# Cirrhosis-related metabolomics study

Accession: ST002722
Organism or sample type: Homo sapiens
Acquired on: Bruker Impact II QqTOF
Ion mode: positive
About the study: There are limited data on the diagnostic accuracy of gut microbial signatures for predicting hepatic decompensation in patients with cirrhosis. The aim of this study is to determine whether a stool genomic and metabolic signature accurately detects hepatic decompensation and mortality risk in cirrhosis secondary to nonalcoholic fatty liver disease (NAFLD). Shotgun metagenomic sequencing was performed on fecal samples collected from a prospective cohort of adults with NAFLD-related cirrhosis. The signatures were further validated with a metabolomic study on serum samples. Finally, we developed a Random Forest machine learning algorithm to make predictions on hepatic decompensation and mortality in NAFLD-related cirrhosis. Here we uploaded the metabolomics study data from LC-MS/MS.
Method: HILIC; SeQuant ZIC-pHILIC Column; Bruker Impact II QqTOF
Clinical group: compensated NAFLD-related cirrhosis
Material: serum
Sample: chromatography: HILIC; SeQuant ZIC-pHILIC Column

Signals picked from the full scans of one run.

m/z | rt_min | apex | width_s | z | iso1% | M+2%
86.064 | 6.17 | 6.4e2 | 22 | - | - | -
730.540 | 6.17 | 6.0e2 | 45 | - | - | -
84.085 | 6.17 | 5.9e2 | 17 | - | - | -
641.385 | 6.17 | 4.7e2 | 20 | - | - | -
810.612 | 6.22 | 2.0e3 | 36 | - | - | -
481.354 | 6.22 | 7.7e2 | 38 | - | - | -
730.602 | 6.22 | 6.5e2 | 55 | - | - | -
742.584 | 6.22 | 5.2e2 | 20 | - | - | -
757.569 | 6.26 | 7.6e2 | 82 | - | - | -
435.263 | 6.26 | 6.9e2 | 29 | - | - | -
115.116 | 6.26 | 5.1e2 | 25 | - | - | -
154.067 | 6.31 | 2.6e3 | 10 | - | - | -
640.374 | 6.31 | 5.9e2 | 32 | - | - | -
144.107 | 6.31 | 5.0e2 | 32 | - | - | -
151.067 | 6.34 | 2.4e3 | 12 | - | - | -
509.383 | 6.34 | 4.4e2 | 23 | - | - | -
460.249 | 6.38 | 7.6e2 | 9 | - | - | -
147.082 | 6.38 | 5.9e2 | 15 | - | - | -
144.987 | 6.38 | 5.7e2 | 44 | - | - | -
205.070 | 6.43 | 1.1e3 | 35 | - | - | -
197.123 | 6.43 | 5.6e2 | 29 | - | - | -
276.133 | 6.46 | 9.8e2 | 23 | - | - | -
452.285 | 6.46 | 8.0e2 | 42 | - | - | -
194.124 | 6.46 | 7.6e2 | 22 | - | - | -
393.249 | 6.46 | 7.4e2 | 76 | - | - | -
706.598 | 6.46 | 5.8e2 | 85 | - | - | -
691.357 | 6.46 | 5.7e2 | 16 | - | - | -
810.607 | 6.51 | 2.0e3 | 35 | - | - | -
121.034 | 6.51 | 1.6e3 | 31 | - | - | -
296.123 | 6.51 | 1.1e3 | 34 | - | - | -
641.374 | 6.51 | 1.1e3 | 34 | - | - | -
744.571 | 6.51 | 5.5e2 | 26 | - | - | -
196.066 | 6.56 | 1.0e3 | 17 | - | - | -
206.123 | 6.56 | 1.0e3 | 12 | - | - | -
428.286 | 6.56 | 7.2e2 | 29 | - | - | -
517.340 | 6.60 | 9.1e2 | 25 | - | - | -
483.373 | 6.60 | 8.8e2 | 32 | - | - | -
572.868 | 6.60 | 8.0e2 | 34 | - | - | -
312.136 | 6.60 | 7.8e2 | 12 | - | - | -
565.865 | 6.60 | 7.0e2 | 20 | - | - | -
647.524 | 6.60 | 6.7e2 | 49 | - | - | -
734.579 | 6.60 | 5.4e2 | 55 | - | - | -
515.832 | 6.60 | 4.9e2 | 15 | - | - | -
492.152 | 6.65 | 1.9e3 | 20 | 1 | 40 | -
572.375 | 6.65 | 1.6e3 | 38 | - | - | -
257.120 | 6.65 | 1.6e3 | 12 | - | - | -
149.086 | 6.65 | 1.2e3 | 17 | - | - | -
509.829 | 6.65 | 8.9e2 | 35 | - | - | -
812.623 | 6.65 | 7.3e2 | 130 | - | - | -
114.071 | 6.70 | 2.1e3 | 49 | - | - | -
144.071 | 6.70 | 1.4e3 | 23 | - | - | -
571.365 | 6.70 | 8.6e2 | 38 | - | - | -
338.350 | 6.75 | 1.4e3 | 12 | - | - | -
315.240 | 6.75 | 8.7e2 | 22 | - | - | -
158.087 | 6.75 | 8.2e2 | 20 | - | - | -
636.420 | 6.75 | 7.1e2 | 26 | - | - | -
415.219 | 6.75 | 6.7e2 | 26 | - | - | -
113.064 | 6.75 | 5.8e2 | 23 | - | - | -
475.299 | 6.75 | 4.3e2 | 32 | - | - | -
844.479 | 6.80 | 9.3e2 | 15 | - | - | -
416.220 | 6.80 | 9.0e2 | 23 | - | - | -
683.444 | 6.80 | 8.3e2 | 23 | 1 | 66 | -
627.908 | 6.80 | 8.3e2 | 26 | 2 | 94 | -
168.074 | 6.80 | 6.5e2 | 26 | - | - | -
621.401 | 6.80 | 5.6e2 | 23 | - | - | -
508.823 | 6.80 | 5.5e2 | 17 | - | - | -
484.329 | 6.80 | 5.1e2 | 31 | - | - | -
202.150 | 6.85 | 8.6e2 | 12 | - | - | -
730.550 | 6.85 | 6.8e2 | 80 | - | - | -
594.367 | 6.85 | 6.2e2 | 20 | - | - | -
629.410 | 6.85 | 5.7e2 | 20 | - | - | -
624.348 | 6.89 | 1.9e3 | 18 | 1 | 35 | -
163.048 | 6.89 | 1.8e3 | 12 | - | - | -
132.107 | 6.89 | 9.6e2 | 35 | - | - | -
206.091 | 6.89 | 9.0e2 | 12 | - | - | -
144.108 | 6.89 | 8.6e2 | 45 | - | - | -
145.037 | 6.89 | 8.5e2 | 23 | - | - | -
729.592 | 6.89 | 7.8e2 | 31 | - | - | -
564.358 | 6.89 | 6.0e2 | 36 | - | - | -
755.997 | 6.89 | 5.8e2 | 17 | - | - | -
642.375 | 6.89 | 5.5e2 | 39 | - | - | -
152.077 | 6.89 | 5.4e2 | 23 | - | - | -
739.480 | 6.89 | 4.0e2 | 12 | - | - | -
586.873 | 6.89 | 3.9e2 | 29 | - | - | -
86.064 | 6.94 | 1.3e3 | 12 | - | - | -
115.043 | 6.94 | 1.3e3 | 15 | - | - | -
691.956 | 6.94 | 6.3e2 | 23 | 2 | 97 | -
620.896 | 6.94 | 6.3e2 | 32 | - | - | -
683.936 | 6.94 | 5.9e2 | 20 | - | - | -
635.406 | 6.94 | 4.4e2 | 26 | - | - | -
167.097 | 6.99 | 8.2e2 | 9 | - | - | -
762.403 | 7.04 | 8.4e2 | 9 | - | - | -
180.109 | 7.04 | 8.3e2 | 26 | - | - | -
730.609 | 7.04 | 5.8e2 | 21 | - | - | -
648.175 | 7.04 | 5.5e2 | 14 | - | - | -
273.091 | 7.09 | 1.6e3 | 7 | - | - | -
159.034 | 7.12 | 1.2e3 | 7 | - | - | -
247.099 | 7.12 | 1.0e3 | 9 | - | - | -
458.213 | 7.12 | 5.5e2 | 12 | - | - | -
196.066 | 7.12 | 5.4e2 | 15 | - | - | -
115.055 | 7.13 | 2.0e3 | 9 | - | - | -
169.102 | 7.13 | 5.4e2 | 9 | - | - | -
870.504 | 7.13 | 4.5e2 | 6 | - | - | -
78.070 | 7.14 | 7.7e2 | 6 | - | - | -
147.082 | 7.19 | 9.2e2 | 12 | - | - | -
495.289 | 7.19 | 6.3e2 | 12 | - | - | -
122.081 | 7.20 | 7.9e2 | 12 | - | - | -
471.294 | 7.20 | 7.5e2 | 13 | - | - | -
247.151 | 7.25 | 7.0e2 | 17 | - | - | -
119.021 | 7.29 | 5.3e2 | 25 | - | - | -
154.023 | 7.34 | 1.9e3 | 13 | - | - | -
380.264 | 7.39 | 1.8e3 | 107 | - | - | -
137.032 | 7.39 | 1.2e3 | 31 | - | - | -
647.521 | 7.39 | 5.3e2 | 27 | - | - | -
76.043 | 7.41 | 7.4e2 | 27 | - | - | -
357.113 | 7.41 | 6.9e2 | 13 | - | - | -
338.352 | 7.41 | 5.9e2 | 32 | - | - | -
118.055 | 7.46 | 1.7e3 | 20 | - | - | -
246.213 | 7.46 | 1.6e3 | 115 | - | - | -
482.373 | 7.46 | 9.7e2 | 23 | - | - | -
166.092 | 7.46 | 8.3e2 | 10 | - | - | -
131.123 | 7.46 | 7.8e2 | 30 | - | - | -
512.344 | 7.46 | 6.6e2 | 14 | - | - | -
378.249 | 7.46 | 6.1e2 | 58 | - | - | -
542.331 | 7.46 | 4.9e2 | 21 | - | - | -
508.353 | 7.51 | 5.4e2 | 14 | - | - | -
730.602 | 7.51 | 5.2e2 | 33 | - | - | -
499.359 | 7.55 | 8.7e2 | 46 | - | - | -
139.055 | 7.55 | 5.1e2 | 18 | - | - | -
147.071 | 7.58 | 1.2e3 | 24 | - | - | -
123.015 | 7.58 | 9.7e2 | 20 | - | - | -
757.568 | 7.60 | 5.9e2 | 17 | - | - | -
152.037 | 7.65 | 2.6e3 | 13 | - | - | -
114.071 | 7.65 | 2.4e3 | 51 | - | - | -
269.095 | 7.65 | 1.7e3 | 13 | - | - | -
777.704 | 7.65 | 1.2e3 | 30 | - | - | -
512.350 | 7.65 | 7.2e2 | 33 | - | - | -
259.099 | 7.70 | 2.2e3 | 15 | - | - | -
112.044 | 7.75 | 1.8e3 | 12 | - | - | -
810.611 | 7.75 | 1.8e3 | 92 | 1 | 52 | -
131.021 | 7.75 | 1.7e3 | 26 | - | - | -
102.042 | 7.75 | 1.6e3 | 23 | - | - | -
183.058 | 7.75 | 1.6e3 | 19 | - | - | -
702.571 | 7.75 | 1.5e3 | 41 | - | - | -
732.563 | 7.75 | 8.7e2 | 71 | - | - | -
125.076 | 7.75 | 7.8e2 | 44 | - | - | -
780.561 | 7.75 | 7.8e2 | 69 | - | - | -
168.075 | 7.75 | 6.2e2 | 32 | - | - | -
734.575 | 7.75 | 5.7e2 | 29 | - | - | -
706.597 | 7.75 | 5.0e2 | 33 | - | - | -
153.027 | 7.79 | 8.3e2 | 41 | - | - | -
762.604 | 7.79 | 6.6e2 | 51 | - | - | -
328.148 | 7.85 | 1.2e3 | 17 | - | - | -
413.149 | 7.85 | 1.0e3 | 13 | - | - | -
147.083 | 7.85 | 7.8e2 | 21 | - | - | -
482.338 | 7.85 | 6.7e2 | 16 | - | - | -
282.107 | 7.89 | 2.0e3 | 59 | - | - | -
144.092 | 7.93 | 1.9e3 | 13 | - | - | -
240.096 | 7.93 | 6.6e2 | 21 | - | - | -
140.097 | 7.96 | 2.5e3 | 10 | - | - | -
202.162 | 7.96 | 2.2e3 | 15 | - | - | -
809.590 | 7.96 | 3.5e2 | 21 | - | - | -
328.146 | 8.06 | 1.1e3 | 37 | - | - | -
121.128 | 8.06 | 5.1e2 | 21 | - | - | -
228.205 | 8.10 | 4.3e2 | 8 | - | - | -
224.119 | 8.15 | 2.1e3 | 11 | - | - | -
165.082 | 8.15 | 2.0e3 | 13 | - | - | -
176.146 | 8.15 | 1.6e3 | 13 | - | - | -
204.093 | 8.15 | 1.6e3 | 13 | - | - | -
140.074 | 8.15 | 1.5e3 | 13 | - | - | -
186.083 | 8.15 | 1.1e3 | 11 | - | - | -
129.060 | 8.19 | 1.6e3 | 11 | - | - | -
102.059 | 8.24 | 5.8e2 | 19 | - | - | -
411.261 | 8.24 | 4.6e2 | 35 | - | - | -
162.119 | 8.28 | 1.4e3 | 11 | - | - | -
526.389 | 8.28 | 4.5e2 | 16 | - | - | -
86.100 | 8.33 | 6.4e2 | 15 | - | - | -
163.066 | 8.33 | 5.8e2 | 26 | - | - | -
811.610 | 8.33 | 4.7e2 | 19 | - | - | -
202.126 | 8.36 | 6.1e2 | 21 | - | - | -
72.085 | 8.37 | 6.7e2 | 8 | - | - | -
258.116 | 8.37 | 4.5e2 | 13 | - | - | -
132.071 | 8.41 | 7.5e2 | 30 | - | - | -
125.076 | 8.41 | 6.0e2 | 12 | - | - | -
162.064 | 8.41 | 5.8e2 | 11 | - | - | -
103.055 | 8.46 | 7.2e2 | 8 | - | - | -
311.208 | 8.46 | 6.3e2 | 35 | - | - | -
228.202 | 8.46 | 5.7e2 | 37 | - | - | -
144.988 | 8.46 | 5.4e2 | 9 | - | - | -
145.038 | 8.48 | 7.0e2 | 9 | - | - | -
162.064 | 8.48 | 5.8e2 | 11 | - | - | -
160.139 | 8.50 | 1.5e3 | 29 | - | - | -
131.124 | 8.50 | 6.0e2 | 9 | - | - | -
394.210 | 8.50 | 5.5e2 | 8 | - | - | -
128.076 | 8.50 | 5.0e2 | 33 | - | - | -
197.134 | 8.53 | 1.2e3 | 18 | - | - | -
261.151 | 8.55 | 2.3e3 | 13 | - | - | -
295.137 | 8.55 | 1.5e3 | 14 | - | - | -
290.094 | 8.55 | 6.1e2 | 29 | - | - | -
734.568 | 8.55 | 3.9e2 | 13 | - | - | -
